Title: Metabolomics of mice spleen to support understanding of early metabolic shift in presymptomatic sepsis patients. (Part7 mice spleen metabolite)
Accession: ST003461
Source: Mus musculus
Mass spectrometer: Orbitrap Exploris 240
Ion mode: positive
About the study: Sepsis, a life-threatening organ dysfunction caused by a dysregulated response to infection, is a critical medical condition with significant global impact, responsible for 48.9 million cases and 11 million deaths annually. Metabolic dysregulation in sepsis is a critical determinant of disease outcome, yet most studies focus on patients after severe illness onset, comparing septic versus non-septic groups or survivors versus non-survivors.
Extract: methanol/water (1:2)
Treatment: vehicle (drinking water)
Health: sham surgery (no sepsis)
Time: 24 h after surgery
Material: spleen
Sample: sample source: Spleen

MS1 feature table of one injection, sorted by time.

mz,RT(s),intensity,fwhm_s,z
523.293,376,5.9e5,3,2
460.313,376,4.9e5,3,-
566.076,376,4.8e5,3,-
371.229,376,4.7e5,3,-
525.555,376,4.1e5,3,-
384.771,376,4.0e5,3,-
494.797,376,4.0e5,4,-
282.143,376,4.0e5,2,-
525.305,376,3.8e5,3,-
275.180,376,3.3e5,3,-
593.340,376,2.1e5,5,-
484.259,377,2.0e6,3,2
762.092,377,1.4e6,3,3
246.170,377,1.3e6,3,-
804.442,377,8.9e5,3,2
297.144,377,7.6e5,3,-
520.252,377,7.1e5,3,3
209.138,377,6.1e5,3,-
729.081,377,4.9e5,3,-
470.782,377,4.9e5,3,-
761.439,377,4.8e5,3,3
754.098,377,4.3e5,3,3
675.399,377,3.9e5,3,-
565.825,377,3.6e5,3,-
571.821,377,3.5e5,3,-
704.743,377,3.1e5,3,1
769.755,377,2.7e5,3,-
447.229,377,2.6e5,5,-
558.812,377,2.6e5,3,2
401.239,377,2.1e5,3,-
757.420,377,2.1e6,3,3
555.314,377,9.9e5,3,2
643.300,377,9.1e5,3,2
438.714,377,8.4e5,3,-
397.245,377,5.5e5,4,-
573.817,377,5.3e5,3,2
496.573,377,5.1e5,3,3
779.873,377,4.9e5,3,2
320.164,377,3.8e5,3,-
568.315,377,3.5e5,3,-
423.260,377,3.4e5,4,-
607.307,377,3.0e5,3,-
515.355,377,2.4e5,4,-
275.160,378,1.8e6,3,1
761.364,378,1.4e6,3,2
527.355,378,1.1e6,3,-
507.912,378,9.4e5,3,3
561.320,378,8.6e5,3,2
777.333,378,7.9e5,3,2
518.558,378,7.2e5,3,3
315.132,378,5.8e5,2,-
72.081,378,4.7e5,3,-
744.355,378,4.4e5,3,-
577.292,378,4.3e5,2,-
788.323,378,4.3e5,3,-
327.724,378,3.9e5,3,-
506.644,378,3.4e5,3,-
520.964,379,1.7e6,3,3
324.189,379,1.6e6,3,1
441.788,379,1.5e6,3,2
780.942,379,7.7e5,2,2
358.208,379,6.0e5,3,-
346.714,379,5.2e5,3,-
430.303,379,4.9e5,3,-
566.328,379,4.2e5,5,-
743.456,379,3.7e5,3,3
786.432,379,3.4e5,3,3
637.855,379,3.2e5,5,-
403.713,379,2.7e5,3,-
169.086,379,2.7e5,5,-
294.861,379,2.0e5,5,-
330.143,379,2.2e6,3,-
213.160,379,1.7e6,3,-
532.371,379,1.4e6,3,-
132.102,379,9.9e5,3,-
658.690,379,8.5e5,3,3
331.095,379,7.0e5,3,-
269.126,379,6.6e5,3,-
538.325,379,6.2e5,2,-
185.165,379,6.0e5,3,-
687.368,379,3.9e5,5,-
227.175,379,3.7e5,6,-
535.322,379,3.3e5,3,-
359.229,379,3.0e5,5,-
407.228,379,2.7e5,5,-
579.313,379,2.6e5,3,-
380.218,380,2.2e6,3,-
381.729,380,2.0e6,3,2
467.287,380,1.7e6,2,-
295.165,380,1.7e6,3,-
743.910,380,1.5e6,3,2
665.360,380,1.0e6,3,-
909.230,380,1.0e6,3,-
527.892,380,9.8e5,3,-
467.225,380,8.5e5,3,-
908.978,380,7.8e5,3,2
527.692,380,7.8e5,3,-
528.093,380,7.5e5,3,-
492.298,380,7.4e5,4,2
664.858,380,7.0e5,3,-
727.384,380,6.8e5,3,-
496.276,380,5.8e5,3,-
727.585,380,5.5e5,3,-
73.291,380,5.1e5,3,-
766.111,380,4.6e5,3,-
727.788,380,4.6e5,3,-
665.611,380,4.4e5,3,-
289.116,380,4.3e5,3,-
528.293,380,4.3e5,4,-
187.108,380,3.5e5,5,-
598.320,380,3.3e5,2,-
338.148,380,2.8e5,4,-
730.188,380,2.7e5,3,-
924.678,380,2.7e5,3,-
925.080,380,2.2e5,3,-
452.730,381,2.1e6,3,2
259.105,381,1.9e6,3,-
665.321,381,1.6e6,3,2
269.095,381,1.5e6,3,-
729.350,381,1.1e6,3,2
665.109,381,1.1e6,3,-
486.569,381,1.0e6,3,3
353.722,381,1.0e6,3,-
672.842,381,7.2e5,3,2
673.094,381,7.0e5,3,2
781.771,381,6.7e5,3,3
836.416,381,6.6e5,3,2
538.286,381,3.3e5,3,-
557.946,381,2.1e6,3,3
130.159,381,2.1e6,3,-
681.372,381,2.0e6,3,2
681.121,381,1.8e6,3,2
397.261,381,1.5e6,3,2
292.129,381,1.4e6,3,-
574.641,381,1.1e6,3,3
693.831,381,1.1e6,3,2
481.751,381,6.9e5,3,2
546.267,381,6.5e5,3,2
462.890,381,6.4e5,3,3
907.826,381,4.3e5,4,3
199.144,381,4.2e5,4,-
843.792,381,4.2e5,3,3
503.963,381,4.0e5,3,-
421.281,381,3.5e5,3,-
584.300,381,3.1e5,3,-
172.133,381,2.9e5,3,-
385.245,381,2.8e5,3,-
418.265,381,2.8e5,3,-
417.217,381,2.7e5,4,-
686.868,381,2.5e5,3,-
414.872,382,2.1e6,3,3
662.867,382,1.9e6,3,2
621.805,382,1.5e6,3,2
327.201,382,1.2e6,3,-
627.833,382,1.1e6,3,2
699.132,382,6.5e5,3,-
407.767,382,6.4e5,3,-
393.213,382,5.4e5,5,-
698.881,382,4.7e5,2,2
530.696,382,4.2e5,3,-
503.325,382,4.2e5,3,-
883.487,382,3.6e5,3,3
839.120,382,3.3e5,3,3
530.895,382,3.2e5,3,-
633.097,382,2.5e5,3,-
319.140,383,1.8e6,3,-
287.137,383,6.6e5,3,-
657.430,383,6.4e5,3,-
261.144,383,6.2e5,3,-
262.119,383,5.3e5,3,-
623.329,383,4.2e5,2,-
418.891,383,4.0e5,3,3
451.212,383,3.7e5,3,-
681.837,383,3.7e5,3,2
475.278,383,3.1e5,5,-
650.315,383,1.7e6,3,2
333.156,383,1.3e6,3,-
582.775,383,1.3e6,3,2
483.293,383,1.2e6,3,-
272.186,383,1.2e6,3,-
188.152,383,9.8e5,3,-
404.193,383,8.8e5,3,-
384.549,383,8.3e5,2,3
684.876,383,7.6e5,3,2
512.584,383,7.5e5,2,3
433.879,383,7.3e5,3,3
235.111,383,6.3e5,3,-
724.067,383,6.0e5,3,-
537.256,383,4.6e5,3,3
253.165,383,4.4e5,4,-
523.230,383,4.3e5,2,-
768.373,383,4.0e5,5,2
400.255,383,3.7e5,3,-
684.625,383,3.3e5,2,-
495.769,383,3.2e5,3,-
416.228,383,2.7e5,3,-
102.091,383,2.2e5,5,-
596.791,383,2.2e5,5,-
295.129,384,2.2e6,3,1
634.315,384,9.9e5,3,3
332.218,384,9.8e5,3,-
471.301,384,7.8e5,3,2
354.200,384,6.2e5,3,-
811.450,384,5.2e5,3,-
736.713,384,5.0e5,3,3
317.111,384,3.3e5,2,-
760.402,384,2.9e5,4,-
163.075,385,2.0e6,3,-
202.084,385,1.6e6,3,-
547.257,385,1.2e6,3,2
576.913,385,1.1e6,3,-
121.065,385,8.7e5,3,-
583.351,385,8.0e5,3,3
439.266,385,7.9e5,3,-
960.516,385,7.0e5,3,3
610.971,385,6.6e5,3,-
726.384,385,6.6e5,3,2
577.113,385,6.5e5,3,-
500.783,385,5.7e5,3,-
756.082,385,5.3e5,3,3
726.133,385,3.9e5,5,2
458.309,385,3.4e5,4,-
387.206,385,2.4e5,4,-
734.117,385,2.0e5,3,-
149.074,385,1.6e6,3,-
306.145,385,1.5e6,4,1
301.119,385,1.4e6,3,-
261.127,385,1.1e6,5,1
279.137,385,1.0e6,3,-
692.361,385,6.5e5,3,-
590.311,385,3.6e5,3,-
617.885,386,1.8e6,3,2
371.229,386,7.1e5,3,-
402.233,386,6.1e5,3,-
366.202,386,5.0e5,6,-
661.860,386,4.5e5,3,-
388.184,386,3.0e5,3,-
504.510,387,8.2e5,3,-
581.625,387,5.1e5,3,-
594.356,387,5.0e5,3,-
582.292,387,4.4e5,3,-
390.739,387,4.0e5,5,-
525.635,387,3.8e5,6,-
626.346,387,3.1e5,3,-
432.721,387,3.0e5,3,-
429.271,387,2.9e5,6,-
451.252,387,2.6e5,3,-
794.906,387,2.0e6,3,2
202.078,387,1.9e6,5,1
302.150,387,1.6e6,3,-
724.142,387,1.5e6,3,2
876.954,387,1.4e6,3,2
324.189,387,1.3e6,3,-
234.134,387,1.1e6,3,-
317.147,387,1.0e6,3,-
876.704,387,8.1e5,3,2
705.390,387,7.9e5,3,3
717.837,387,7.7e5,3,2
742.648,387,7.6e5,3,2
504.263,387,6.4e5,3,-
81.070,387,6.2e5,3,-
742.394,387,6.1e5,3,2
127.075,387,5.9e5,3,-
491.240,387,5.7e5,3,3
701.766,387,5.7e5,3,-
85.326,387,5.5e5,3,-
805.896,387,5.5e5,3,-
579.716,387,5.4e5,3,-
303.211,387,5.2e5,3,-
203.086,387,4.6e5,7,-
529.939,387,4.1e5,5,-
389.588,387,3.9e5,4,-
701.965,387,3.3e5,3,-
171.101,387,2.6e5,5,-
647.368,387,2.5e5,6,-
444.318,387,2.1e5,8,-
724.393,388,1.6e6,3,2
596.584,388,1.4e6,2,2
596.834,388,1.2e6,2,-
644.340,388,1.2e6,3,2
652.854,388,1.1e6,3,2
421.256,388,9.8e5,3,-
316.223,388,6.1e5,3,-
334.140,388,6.1e5,3,-
642.666,388,5.9e5,3,3
778.111,388,5.1e5,3,-
583.377,388,4.7e5,6,2
536.305,388,2.0e5,4,-
567.290,389,1.7e6,3,3
583.835,389,9.5e5,3,-
346.137,389,9.1e5,3,-
818.788,389,8.7e5,3,3
324.155,389,8.4e5,3,-
583.585,389,6.0e5,3,2
719.381,389,4.3e5,2,2
205.083,389,4.3e5,4,-
267.168,389,4.0e5,3,-
414.774,389,3.4e5,3,-
601.325,389,2.6e5,4,-
647.114,389,2.1e5,4,-
314.090,389,2.1e6,3,-
595.664,389,1.2e6,3,3
520.314,389,1.1e6,3,-
159.092,389,8.2e5,3,-
117.070,389,7.3e5,4,-
513.275,389,7.1e5,2,-
671.400,389,3.3e5,3,3
768.651,389,3.0e5,5,-
769.406,389,2.8e5,3,-
504.796,389,2.6e5,3,-
940.746,389,2.1e5,3,-
657.356,389,2.0e5,3,-
316.127,390,9.2e5,3,-
356.161,390,9.2e5,3,-
538.269,390,7.2e5,2,1
585.831,390,5.5e5,2,-
688.844,390,5.2e5,3,-
185.128,390,5.0e5,3,-
616.337,390,4.9e5,3,-
686.050,390,2.7e5,3,-
772.656,390,2.4e5,3,-
528.936,391,1.6e6,3,3
373.281,391,1.1e6,3,-
458.309,391,1.1e6,3,-
559.672,391,1.1e6,3,3
776.102,391,1.1e6,2,3
569.377,391,1.0e6,3,-
600.337,391,9.9e5,3,3
748.134,391,6.1e5,3,2
420.005,391,5.5e5,3,-
794.164,391,5.1e5,3,-
632.728,391,5.1e5,4,-
294.145,391,4.6e5,3,-
792.900,391,4.5e5,3,2
747.884,391,4.4e5,3,2
420.256,391,4.2e5,3,-
104.053,391,3.6e5,3,-
635.734,391,3.1e5,2,-
421.211,391,2.8e5,3,-
635.533,391,2.3e5,3,-
309.145,391,1.8e6,3,-
401.287,391,1.7e6,3,1
320.124,391,8.2e5,3,-
409.242,391,8.1e5,3,-
790.661,391,7.2e5,4,2
790.410,391,5.5e5,3,2
472.800,391,5.2e5,3,-
632.931,391,4.6e5,3,-
355.901,391,3.4e5,3,-
666.430,391,3.2e5,3,-
799.781,391,3.1e5,3,3
414.249,391,2.5e5,3,-
527.291,391,2.2e5,5,-
578.803,391,2.2e5,3,-
533.348,392,1.1e6,3,2
409.724,392,9.9e5,3,-
166.086,392,9.5e5,3,-
618.098,392,8.4e5,3,-
571.962,392,8.0e5,3,3
618.348,392,7.5e5,3,-
72.081,392,6.3e5,6,-
174.149,392,6.2e5,3,-
823.461,392,5.9e5,3,3
617.848,392,5.0e5,3,1
446.260,392,4.9e5,3,-
653.317,392,2.3e5,3,-
770.918,393,1.4e6,3,2
661.103,393,1.4e6,3,-
918.475,393,1.4e6,3,3
880.132,393,1.2e6,3,3
770.668,393,8.5e5,3,2
614.077,393,6.6e5,3,-
642.583,393,6.4e5,3,2
451.219,393,5.2e5,8,1
613.826,393,4.8e5,3,-
717.706,393,3.8e5,3,3
694.852,393,3.4e5,3,-
695.104,393,3.3e5,3,-
617.339,393,3.3e5,2,-
285.205,393,3.0e5,3,-
702.838,393,2.9e5,3,-
818.098,393,2.8e5,3,3
837.427,393,2.4e5,3,-
857.109,393,2.3e5,3,3
416.250,393,2.2e5,3,-
642.833,393,8.5e5,3,-
381.724,393,6.9e5,3,-
485.251,393,6.8e5,3,-
631.717,393,6.4e5,3,3
503.325,393,6.0e5,3,-
445.782,393,4.3e5,3,-
285.124,394,1.7e6,3,-
164.074,394,1.3e6,3,-
580.294,394,9.4e5,3,3
320.161,394,6.8e5,3,-
369.153,394,6.1e5,3,-
347.171,394,5.5e5,3,-
252.166,394,4.7e5,3,-
345.213,394,4.1e5,4,-
785.944,394,3.0e5,3,-
